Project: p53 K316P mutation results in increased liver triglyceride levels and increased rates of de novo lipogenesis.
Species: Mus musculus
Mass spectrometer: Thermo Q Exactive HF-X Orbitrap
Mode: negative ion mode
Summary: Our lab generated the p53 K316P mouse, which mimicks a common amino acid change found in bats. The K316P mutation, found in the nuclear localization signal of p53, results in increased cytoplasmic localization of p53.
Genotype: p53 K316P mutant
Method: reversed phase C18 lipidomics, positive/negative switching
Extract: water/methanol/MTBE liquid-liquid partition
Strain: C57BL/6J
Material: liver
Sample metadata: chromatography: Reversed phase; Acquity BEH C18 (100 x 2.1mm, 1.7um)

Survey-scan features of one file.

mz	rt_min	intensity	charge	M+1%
381.232	1.76	1.4e5	-	-
439.135	1.76	8.9e4	-	-
260.021	1.76	7.3e4	-	-
387.026	1.76	7.1e4	-	-
353.201	1.79	4.3e5	-	-
636.496	1.79	1.3e5	-	-
893.042	1.79	9.2e4	-	-
480.992	1.79	6.1e4	-	-
297.153	1.81	5.3e5	1	20
507.008	1.81	8.4e4	-	-
327.006	1.81	8.0e4	-	-
1185.836	1.81	7.8e4	-	-
464.998	1.81	7.8e4	-	-
324.991	1.81	7.7e4	-	-
428.998	1.81	7.5e4	-	-
302.988	1.81	5.2e4	-	-
497.096	1.83	8.8e4	-	-
521.024	1.83	8.6e4	-	-
339.007	1.83	6.1e4	-	-
863.499	1.85	1.5e5	-	-
248.996	1.85	8.7e4	-	-
501.037	1.85	7.3e4	-	-
353.004	1.85	6.5e4	-	-
862.635	1.87	1.8e5	-	-
264.991	1.87	1.1e5	-	-
355.001	1.87	7.3e4	-	-
271.001	1.87	5.5e4	-	-
485.368	1.89	2.4e5	-	-
485.005	1.89	1.0e5	-	-
296.997	1.89	9.7e4	-	-
455.014	1.89	9.4e4	-	-
430.995	1.89	9.0e4	-	-
278.987	1.89	8.8e4	-	-
495.007	1.89	8.1e4	-	-
445.011	1.89	7.4e4	-	-
288.991	1.89	7.1e4	-	-
410.989	1.89	6.6e4	-	-
347.013	1.89	6.4e4	-	-
470.349	1.91	4.0e5	1	32
411.007	1.91	8.5e4	-	-
